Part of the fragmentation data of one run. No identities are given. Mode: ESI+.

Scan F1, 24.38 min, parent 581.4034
dominant: 581.403. trace: 580.424	580.925.

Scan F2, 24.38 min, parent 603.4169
dominant: 603.416. trace: 568.392.

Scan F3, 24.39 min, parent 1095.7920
dominant: 1095.789. trace: 813.533	814.536	815.547.

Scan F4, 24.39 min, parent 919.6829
dominant: 919.685.

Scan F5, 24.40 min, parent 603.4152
dominant: 603.416. trace: 602.437	602.939.

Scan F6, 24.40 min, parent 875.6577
dominant: 875.659. trace: 90.977	226.952	362.927	430.914.

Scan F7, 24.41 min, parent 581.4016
dominant: 581.403. trace: 580.424	580.926.

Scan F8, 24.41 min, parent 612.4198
dominant: 612.421. minor: 581.403. trace: 581.905	610.433.

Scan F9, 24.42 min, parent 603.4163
dominant: 603.416. trace: 265.964.

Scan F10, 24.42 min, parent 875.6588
dominant: 875.658. trace: 90.977	226.952	362.928.

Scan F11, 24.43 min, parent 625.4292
dominant: 625.429. trace: 590.407	590.907.

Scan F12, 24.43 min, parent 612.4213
dominant: 612.422. trace: 307.263	309.281	581.403	581.907	610.438.

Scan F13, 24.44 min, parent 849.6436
dominant: 849.643. trace: 90.976	226.952.

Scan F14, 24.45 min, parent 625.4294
dominant: 625.430. trace: 624.451	624.952	625.539.

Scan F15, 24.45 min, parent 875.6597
dominant: 875.660. trace: 90.977	226.952	362.928.

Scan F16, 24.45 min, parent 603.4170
dominant: 603.416. trace: 602.436	602.939.

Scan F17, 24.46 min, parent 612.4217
dominant: 612.422. trace: 95.086	307.265	309.280	581.403	610.432.

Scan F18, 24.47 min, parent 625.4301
dominant: 625.429. trace: 309.280.

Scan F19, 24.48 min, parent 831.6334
dominant: 831.633. minor: 226.952. trace: 90.977	158.965	294.940	362.928	625.429	625.931	626.430.

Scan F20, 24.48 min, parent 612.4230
dominant: 612.422. trace: 95.086	307.264	309.280	581.404	610.434.

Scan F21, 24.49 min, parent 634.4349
dominant: 634.435. trace: 90.977	226.952	603.417	603.919.

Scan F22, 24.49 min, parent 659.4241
dominant: 625.429	625.931. minor: 626.432. trace: 589.481	626.934	656.950	657.448.

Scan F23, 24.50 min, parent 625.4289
dominant: 625.429. trace: 309.278.

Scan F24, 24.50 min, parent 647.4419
dominant: 647.443. trace: 307.264	309.278	581.402	612.422	612.923	613.425.

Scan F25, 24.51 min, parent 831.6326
dominant: 831.632. trace: 90.977	226.952	362.927	625.430	625.931	626.431.

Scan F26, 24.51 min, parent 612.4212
dominant: 612.421. trace: 307.265	309.279	581.404	610.435.

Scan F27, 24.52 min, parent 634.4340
dominant: 634.434. trace: 90.977	226.951	307.264	309.279	362.926	603.415	603.919	632.451.

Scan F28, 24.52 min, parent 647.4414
dominant: 647.442. trace: 307.263	309.280	612.420	612.923.

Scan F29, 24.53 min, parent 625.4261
dominant: 625.429. trace: 309.279.

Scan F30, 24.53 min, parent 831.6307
dominant: 831.633. trace: 90.977	226.952	362.927	625.432	625.930	626.434.

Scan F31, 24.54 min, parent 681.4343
dominant: 647.443	647.944. major: 648.446. minor: 615.495	648.947. trace: 612.421	612.924	616.498	649.449.

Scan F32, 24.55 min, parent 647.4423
dominant: 647.442. trace: 307.264	309.279	310.283.

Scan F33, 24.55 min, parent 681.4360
dominant: 647.442	647.944. major: 648.445. trace: 615.495	648.946	649.447.

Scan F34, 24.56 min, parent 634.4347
dominant: 634.434. trace: 81.070	90.977	158.965	226.952	283.265	307.264	309.279	310.283	362.927	603.416	603.918	632.452.

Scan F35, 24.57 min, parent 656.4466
dominant: 656.447. minor: 625.429. trace: 90.977	309.280	589.481	590.484	625.931	626.431	653.975	654.472.

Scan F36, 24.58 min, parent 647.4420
dominant: 647.443. trace: 307.264	309.280.

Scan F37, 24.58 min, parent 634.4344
dominant: 634.435. trace: 90.977	226.952	283.264	307.264	309.280	362.928	603.416	603.919	632.450.

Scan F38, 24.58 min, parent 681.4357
dominant: 647.442	647.943. major: 648.446. trace: 615.498	648.946	649.449.

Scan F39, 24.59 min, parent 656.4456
dominant: 656.447. trace: 281.248	309.279	589.479	590.484	625.428	625.931	653.970	654.472.

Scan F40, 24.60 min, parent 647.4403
dominant: 647.442. trace: 307.264	309.280.

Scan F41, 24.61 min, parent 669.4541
dominant: 669.455. trace: 307.264	309.280	634.434	634.936	635.437.

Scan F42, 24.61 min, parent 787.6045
dominant: 787.605. trace: 634.433	647.443	647.943	648.445	648.948.

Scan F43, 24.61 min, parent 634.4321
dominant: 634.434. trace: 90.977	226.952	283.263	307.265	309.280	362.928	631.960	632.448.

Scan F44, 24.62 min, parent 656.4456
dominant: 656.448. trace: 281.248	309.279	589.481	625.429	625.930	626.433	653.975	654.471.

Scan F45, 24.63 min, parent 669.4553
dominant: 669.456. trace: 307.264	309.279	310.283	634.435	634.937.

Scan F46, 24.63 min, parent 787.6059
dominant: 787.607. trace: 669.454	669.959.

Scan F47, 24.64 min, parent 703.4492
dominant: 669.455	669.957. major: 670.458. trace: 90.977	226.952	362.927	634.435	634.937	670.960	671.461	701.481	701.580.

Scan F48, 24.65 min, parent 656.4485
dominant: 656.447. trace: 283.264	307.264	309.280	589.484	590.485	625.429	625.931	653.973	654.472.

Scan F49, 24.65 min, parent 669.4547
dominant: 669.455. trace: 307.264	308.267	309.279	310.283.

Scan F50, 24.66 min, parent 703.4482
dominant: 669.455	669.956. major: 670.458. minor: 670.960. trace: 226.952	671.461	701.583.

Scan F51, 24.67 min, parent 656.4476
dominant: 656.447. trace: 283.265	307.263	309.280	589.480	625.427	625.930	653.973	654.466.

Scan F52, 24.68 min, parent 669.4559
dominant: 669.456. trace: 307.264	309.280	310.283	667.549.

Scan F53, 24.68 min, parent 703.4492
dominant: 669.455	669.957. major: 670.458. minor: 670.960. trace: 226.953	671.459	701.579.

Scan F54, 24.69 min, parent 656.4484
dominant: 656.448. trace: 81.070	283.264	307.264	309.280	589.481	625.427	653.974	654.472.

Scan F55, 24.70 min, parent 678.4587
dominant: 678.461. minor: 647.443. trace: 309.280	647.944	648.445	675.986	676.481.

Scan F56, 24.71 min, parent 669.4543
dominant: 669.455. trace: 307.264	308.267	309.280	310.283.

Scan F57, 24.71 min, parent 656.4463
dominant: 656.447. trace: 283.265	284.268	307.265	589.478	625.430	653.974	654.467.

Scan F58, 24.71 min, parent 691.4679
dominant: 691.468. trace: 307.264	308.270	309.279	656.449	656.949	657.450	657.951.

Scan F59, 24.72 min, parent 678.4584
dominant: 678.460. trace: 281.249	309.279	647.442	647.943	648.447	675.985	676.488.

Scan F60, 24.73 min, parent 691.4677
dominant: 691.468. trace: 307.265	309.280	310.283	656.446	656.950.

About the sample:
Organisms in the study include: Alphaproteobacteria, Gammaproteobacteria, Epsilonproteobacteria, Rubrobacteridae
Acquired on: maXis
Study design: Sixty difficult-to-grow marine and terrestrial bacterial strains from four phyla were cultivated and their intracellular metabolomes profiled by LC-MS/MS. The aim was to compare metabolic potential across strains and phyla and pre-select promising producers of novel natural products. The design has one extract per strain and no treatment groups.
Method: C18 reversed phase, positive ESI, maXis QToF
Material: bacterial cells
Extract: acetone extract of biomass
Study: A metabolomics toolbox to assess and compare the metabolic potential of unexplored recalcitrant bacteria
Keywords: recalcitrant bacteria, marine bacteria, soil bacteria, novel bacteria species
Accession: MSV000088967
